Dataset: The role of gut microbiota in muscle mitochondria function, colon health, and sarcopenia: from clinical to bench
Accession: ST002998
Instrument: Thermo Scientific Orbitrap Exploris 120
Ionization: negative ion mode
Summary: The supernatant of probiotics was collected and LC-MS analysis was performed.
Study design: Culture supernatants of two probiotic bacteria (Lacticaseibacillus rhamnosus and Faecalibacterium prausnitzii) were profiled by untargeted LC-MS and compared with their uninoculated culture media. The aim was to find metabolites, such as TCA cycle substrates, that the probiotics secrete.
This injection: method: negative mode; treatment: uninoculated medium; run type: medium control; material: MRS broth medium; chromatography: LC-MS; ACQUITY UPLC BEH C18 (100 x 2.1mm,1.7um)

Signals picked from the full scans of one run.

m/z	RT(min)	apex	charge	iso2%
187.1	2.93	1.5e8	1	-
367.2	2.93	6.4e7	1	4
213.1	2.93	1.7e7	1	-
253.1	2.93	1.1e7	1	4
170.0	2.93	7.3e6	1	6
284.1	2.93	3.9e6	-	-
359.2	2.93	2.2e6	1	-
462.2	2.93	2.1e6	1	-
468.3	2.93	2.0e6	1	-
179.1	2.95	9.2e7	-	-
291.1	2.95	2.1e6	-	-
203.1	2.96	1.0e8	1	-
258.1	2.96	6.8e7	1	-
225.1	2.96	2.2e7	-	-
393.2	2.96	1.8e7	1	-
222.1	2.96	4.4e6	-	-
390.2	2.96	3.9e6	-	-
433.2	2.96	3.5e6	1	-
210.1	2.96	3.3e6	-	-
95.0	2.96	2.8e6	-	-
441.2	2.96	2.7e6	-	-
400.2	2.96	2.3e6	-	-
484.3	2.96	2.0e6	-	-
261.1	2.96	1.9e6	-	-
89.0	2.97	8.6e7	1	-
71.0	2.97	3.7e7	1	-
113.0	2.97	3.5e7	-	-
119.0	2.97	2.6e7	1	-
329.2	2.97	1.9e7	1	-
160.1	2.97	1.7e7	-	-
143.0	2.97	1.5e7	-	-
239.1	2.97	6.8e6	-	-
149.0	2.97	6.0e6	1	-
85.0	2.97	5.2e6	-	-
674.4	2.97	2.8e6	1	-
429.2	2.97	2.6e6	-	-
124.0	2.98	1.3e8	1	5
383.2	2.98	9.8e6	1	-
87.0	2.98	5.5e6	-	-
215.0	2.98	4.8e6	-	-
177.0	2.98	4.2e6	-	-
470.3	2.98	3.4e6	1	-
405.2	2.98	3.0e6	-	-
338.2	2.98	2.1e6	-	-
397.2	2.98	2.0e6	-	-
199.1	2.99	1.7e8	-	-
379.1	2.99	3.7e7	1	-
595.3	2.99	2.9e6	1	-
155.1	2.99	2.4e6	-	-
244.1	3.02	4.0e7	1	-
235.1	3.02	2.5e6	-	-
116.1	3.03	8.3e7	1	-
296.1	3.03	6.0e7	1	3
267.1	3.03	2.5e7	1	-
363.2	3.03	1.9e7	-	-
105.0	3.03	1.5e7	-	-
274.1	3.03	1.3e7	1	-
288.2	3.03	9.2e6	-	-
304.1	3.03	8.0e6	-	-
385.2	3.03	5.6e6	1	-
260.0	3.03	5.5e6	-	-
355.2	3.03	4.8e6	-	-
547.2	3.03	4.6e6	1	6
217.1	3.03	4.3e6	-	-
696.4	3.03	4.0e6	1	-
315.2	3.03	4.0e6	-	-
314.1	3.03	3.8e6	-	-
375.2	3.03	3.6e6	-	-
448.2	3.03	3.0e6	-	-
427.2	3.03	2.5e6	-	-
424.2	3.03	2.4e6	-	-
345.2	3.03	2.4e6	-	-
551.3	3.03	2.4e6	1	-
360.1	3.04	7.9e7	1	-
180.1	3.04	2.9e7	1	-
326.1	3.04	2.5e7	1	7
341.2	3.04	1.1e7	1	-
164.1	3.04	1.0e7	1	-
236.1	3.04	8.3e6	1	-
349.2	3.04	8.1e6	1	-
263.1	3.04	7.1e6	-	-
366.1	3.04	6.8e6	-	-
146.1	3.04	3.6e6	-	-
501.3	3.04	3.2e6	-	-
452.2	3.04	2.7e6	-	-
672.3	3.04	1.8e6	1	-
128.0	3.05	3.5e8	1	-
308.1	3.05	2.8e8	1	2
101.0	3.06	3.0e7	-	-
131.0	3.06	6.9e6	-	-
73.0	3.06	1.8e6	-	-
161.0	3.07	2.2e7	-	-
285.1	3.07	3.3e6	-	-
269.1	3.07	2.8e6	-	-
226.0	3.07	2.0e6	-	-
359.2	3.07	1.9e6	-	-
83.0	3.07	1.8e6	-	-
229.1	3.08	4.4e6	-	-
157.0	3.09	6.2e7	1	10
173.1	3.09	6.3e6	-	-
157.0	3.12	8.6e7	1	7
352.9	3.12	2.3e7	1	20
450.9	3.12	1.8e7	1	30
114.1	3.12	1.2e7	-	-
548.9	3.12	9.5e6	1	-
255.0	3.12	9.2e6	1	14
212.0	3.12	8.8e6	-	-
646.9	3.12	6.0e6	1	-
550.9	3.12	3.6e6	1	16
648.9	3.12	2.8e6	-	-
744.9	3.12	2.8e6	1	-
506.0	3.12	2.3e6	1	24
408.0	3.12	2.3e6	1	22
156.1	3.15	5.7e6	-	-
412.2	3.15	3.2e6	1	-
254.1	3.15	2.5e6	-	-
253.1	3.16	2.7e6	-	-
241.1	3.17	4.1e6	-	-
189.1	3.17	3.9e6	-	-
185.1	3.17	2.6e6	1	26
149.0	3.17	2.4e6	1	-
135.0	3.18	4.5e6	1	-
292.1	3.18	3.6e6	1	-
159.1	3.22	8.1e6	-	-
219.1	3.22	6.3e6	1	-
463.2	3.22	3.7e6	1	-
379.2	3.22	3.3e6	1	-
428.2	3.22	2.7e6	-	-
523.3	3.22	2.6e6	1	5
363.1	3.23	1.9e6	1	-
189.1	3.24	8.0e6	1	-
493.2	3.24	2.2e6	1	5
349.2	3.25	4.0e6	1	-
215.1	3.26	1.4e7	1	-
344.0	3.26	4.0e6	1	-
260.1	3.26	2.5e6	1	-
171.0	3.28	4.1e6	-	-
489.2	3.28	2.2e6	1	14
185.1	3.31	5.2e6	1	-
554.3	3.32	4.6e6	1	-
256.1	3.32	3.9e6	1	-
265.1	3.32	1.9e6	-	-
200.1	3.33	2.2e6	-	-
244.1	3.33	2.0e6	-	-
149.0	3.34	9.3e6	1	1
278.1	3.34	1.8e6	-	-
205.1	3.35	4.0e6	1	-
165.0	3.36	5.7e6	1	1
145.1	3.37	8.3e6	1	4
172.0	3.37	4.6e6	1	5
764.9	3.37	3.4e6	1	-
128.0	3.37	3.3e6	-	-
765.4	3.37	3.1e6	1	-
406.2	3.37	2.4e6	1	-
365.2	3.37	2.3e6	1	-
179.1	3.40	2.2e8	1	1
161.0	3.40	1.1e7	1	-
819.4	3.40	5.5e6	1	-
409.2	3.40	4.9e6	1	-
381.1	3.40	2.0e6	-	-
261.1	3.41	1.1e7	1	-
290.1	3.41	9.1e6	-	-
343.1	3.41	3.4e6	-	-
268.1	3.41	2.5e6	-	-
175.1	3.41	2.1e6	-	-
170.0	3.43	6.4e7	1	-
88.0	3.43	4.9e7	-	-
416.1	3.43	4.2e7	1	3
334.0	3.43	3.5e7	1	-
199.1	3.43	1.2e7	-	-
527.1	3.43	1.1e7	-	-
252.0	3.43	1.1e7	1	-
445.1	3.43	1.0e7	-	-
609.1	3.43	8.6e6	-	-
363.1	3.43	7.1e6	-	-
691.1	3.43	6.7e6	-	-
281.1	3.43	2.9e6	-	-
498.1	3.44	3.3e7	1	-
580.1	3.44	2.2e7	1	-
662.1	3.44	1.6e7	1	-
744.1	3.44	1.0e7	1	-
826.1	3.44	4.5e6	-	-
850.0	3.44	3.1e6	1	-
768.0	3.44	3.1e6	1	-
908.1	3.44	3.0e6	1	-
686.0	3.44	2.6e6	-	-
932.0	3.44	2.4e6	-	-
1014.0	3.44	1.9e6	-	-
141.0	3.45	3.2e8	1	1
387.0	3.45	1.4e8	1	3
305.0	3.45	1.3e8	1	2
469.0	3.45	9.9e7	1	3
551.0	3.45	6.9e7	1	4
223.0	3.45	4.8e7	1	-
633.0	3.45	4.3e7	1	5
715.0	3.45	2.7e7	1	5
797.0	3.45	8.2e6	1	11
739.0	3.45	7.0e6	1	-
657.0	3.45	6.8e6	1	-
821.0	3.45	5.5e6	1	-
124.0	3.45	4.6e6	-	-
903.0	3.45	4.4e6	1	-
879.0	3.45	4.1e6	1	-
427.0	3.45	3.8e6	-	-
345.0	3.45	3.7e6	-	-
985.0	3.45	3.2e6	1	-
961.1	3.45	2.8e6	1	-
70.3	3.45	2.0e6	-	-
1067.0	3.45	1.9e6	1	-
575.0	3.46	5.5e6	-	-
509.0	3.46	3.9e6	-	-
493.0	3.46	3.5e6	-	-
229.1	3.46	2.7e6	-	-
411.0	3.46	2.0e6	-	-
212.1	3.46	1.8e6	-	-
200.1	3.47	4.1e7	1	-
446.1	3.47	1.4e7	1	-
364.1	3.47	1.4e7	1	-
528.1	3.47	1.0e7	1	-
282.1	3.47	7.1e6	1	-
610.1	3.47	6.8e6	1	5
692.1	3.47	4.9e6	1	-
774.1	3.47	3.1e6	1	-
99.0	3.47	2.9e6	-	-
118.1	3.49	2.2e7	-	-
259.1	3.49	1.2e7	-	-
552.3	3.51	2.2e6	1	-
165.0	3.52	5.8e7	1	1
298.1	3.52	3.9e6	-	-
305.1	3.52	3.0e6	-	-
258.2	3.53	5.7e6	-	-
225.1	3.53	3.6e6	-	-
374.2	3.53	3.0e6	-	-
445.2	3.53	2.9e6	1	-
512.2	3.53	2.3e6	1	-
259.1	3.56	1.6e7	1	-
525.2	3.56	2.1e6	1	-
290.1	3.57	5.2e7	1	2
74.0	3.57	8.9e6	-	-
351.1	3.57	2.7e6	1	5
370.2	3.58	4.0e6	1	-
131.0	3.58	3.0e6	-	-
164.0	3.60	3.3e7	-	-
317.1	3.60	3.1e6	1	-
344.1	3.60	2.0e6	-	-
542.3	3.60	1.9e6	1	-
245.1	3.61	1.6e7	1	-
506.2	3.61	1.5e7	1	5
341.1	3.62	5.6e6	1	11
145.0	3.62	2.9e6	-	-
401.1	3.62	2.0e6	1	-
202.1	3.64	3.3e6	-	-
612.3	3.64	2.0e6	1	-
161.0	3.65	1.2e7	1	-
497.2	3.65	3.5e6	1	4
195.1	3.66	3.5e7	1	2
131.0	3.67	1.7e7	1	-
187.0	3.67	1.1e7	1	-
262.1	3.67	7.5e6	1	-
211.1	3.67	7.0e6	1	9
258.2	3.67	3.7e6	-	-
190.1	3.67	3.4e6	-	-
453.2	3.67	3.1e6	1	-
113.0	3.67	2.5e6	-	-
316.1	3.67	2.2e6	-	-
125.0	3.67	1.9e6	1	-
177.0	3.68	7.0e7	1	-
245.1	3.68	3.0e7	-	-
104.0	3.68	2.2e7	1	1
576.2	3.68	4.0e6	1	7
280.1	3.68	3.3e6	1	-
548.1	3.68	2.6e6	1	-
103.0	3.68	2.4e6	-	-
307.1	3.69	1.1e7	1	-
154.1	3.69	5.5e6	1	-
101.0	3.72	3.6e7	1	-
244.2	3.73	2.0e6	-	-
231.1	3.74	4.9e6	-	-
117.0	3.77	7.7e7	1	-
73.0	3.77	9.2e6	-	-
588.1	3.77	2.3e6	1	-
99.0	3.77	2.2e6	-	-
188.1	3.78	5.9e6	1	-
103.0	3.79	3.1e6	-	-
186.0	3.79	2.4e6	1	-
316.1	3.81	1.6e7	1	-
242.1	3.81	8.4e6	-	-
421.2	3.81	1.9e6	1	-
147.0	3.82	8.8e6	-	-
174.0	3.83	3.2e7	1	-
179.1	3.83	1.0e7	1	1
239.1	3.83	4.0e6	1	-
284.1	3.83	3.1e6	-	-
163.0	3.84	2.1e6	-	-
257.1	3.85	2.7e7	1	-
214.0	3.85	1.2e7	1	6
227.1	3.85	5.3e6	1	-
407.2	3.85	3.7e6	1	-
275.1	3.85	2.6e6	-	-
280.1	3.85	2.5e6	1	-
128.0	3.86	8.0e6	-	-
261.1	3.86	7.2e6	1	-
304.1	3.86	5.5e6	1	-
527.2	3.86	4.8e6	1	6
685.3	3.86	3.9e6	1	-
102.1	3.86	3.7e6	-	-
176.1	3.86	3.1e6	-	-
315.1	3.86	3.1e6	-	-
685.8	3.86	2.6e6	-	-
266.1	3.86	2.3e6	1	-
231.1	3.86	2.2e6	-	-
288.1	3.86	2.1e6	1	-
293.1	3.86	2.0e6	-	-
243.1	3.87	3.2e7	1	-
338.1	3.87	5.6e6	1	-
393.2	3.87	3.2e6	1	-
244.1	3.87	3.2e6	-	-
488.2	3.88	1.0e7	1	5
160.0	3.88	5.7e6	-	-
373.1	3.88	1.8e6	1	-
265.1	3.89	2.3e6	-	-
401.1	3.91	9.5e7	1	4
133.0	3.91	4.9e7	1	1
474.1	3.91	3.6e7	1	4
132.0	3.91	3.5e7	-	-
341.1	3.91	1.4e7	1	3
115.0	3.91	4.4e6	-	-
247.1	3.91	4.0e6	-	-
384.1	3.91	2.1e6	1	-
683.2	3.91	1.8e6	-	-
407.2	3.93	3.3e6	-	-
233.1	3.94	3.8e6	-	-
163.0	3.95	3.1e6	-	-
346.1	3.96	4.2e6	1	-
256.1	3.96	4.0e6	1	-
393.2	3.96	3.4e6	-	-
217.1	3.97	5.4e6	1	-
304.1	3.97	5.0e6	1	-
274.1	3.97	2.6e6	-	-
361.1	3.98	2.2e6	-	-
190.0	3.99	5.1e6	-	-
290.1	4.01	2.8e6	1	-
323.0	4.02	5.9e6	1	-
308.1	4.03	5.4e6	1	4
219.1	4.04	2.2e6	-	-
203.1	4.07	1.0e7	1	-
294.1	4.08	2.4e6	-	-
290.1	4.11	2.5e6	1	-
97.0	4.12	6.6e7	1	5
194.9	4.12	5.7e7	1	9
189.1	4.12	1.9e6	-	-
353.1	4.17	1.8e6	-	-
409.1	4.17	1.8e6	1	-
322.0	4.18	3.0e6	-	-
395.1	4.19	1.8e6	1	4
173.0	4.21	2.0e6	-	-
216.1	4.22	2.5e6	1	-
274.1	4.22	2.2e6	-	-
362.1	4.23	5.0e6	1	2
365.1	4.24	8.2e6	1	2
260.0	4.26	2.4e6	-	-
276.1	4.26	2.0e6	1	9
262.1	4.27	3.2e6	1	-
236.0	4.27	2.6e6	1	4
351.1	4.28	4.3e6	1	-
319.1	4.28	3.9e6	-	-
275.1	4.30	3.4e6	-	-
191.0	4.31	1.2e7	-	-
292.1	4.31	2.9e6	1	-
205.0	4.32	1.2e7	-	-
546.7	4.32	3.2e6	1	-
547.2	4.32	1.8e6	-	-
295.0	4.34	2.7e6	-	-
597.0	4.35	1.9e6	-	-
191.0	4.36	1.3e9	1	1
111.0	4.36	1.3e8	1	-
173.0	4.36	2.8e7	1	-
87.0	4.36	1.0e7	-	-
273.0	4.36	7.1e6	1	-
129.0	4.36	7.1e6	-	-
169.0	4.36	4.5e6	-	-
405.0	4.36	4.1e6	-	-
85.0	4.36	3.9e6	-	-
131.0	4.36	2.8e6	-	-
391.0	4.37	2.7e7	1	-
390.0	4.37	6.7e6	-	-
407.0	4.38	2.3e7	1	4
296.0	4.40	1.9e6	-	-
97.0	4.41	3.3e7	-	-
297.0	4.41	7.3e6	1	-
79.0	4.41	6.6e6	-	-
194.9	4.41	5.4e6	-	-
176.9	4.42	7.7e6	-	-
762.3	4.52	1.9e6	1	-
391.0	4.54	7.9e6	1	-
390.0	4.54	1.9e6	-	-
203.0	4.56	1.8e7	-	-
214.0	4.56	4.1e6	1	-
233.0	4.56	3.5e6	-	-
222.0	4.56	3.0e6	-	-
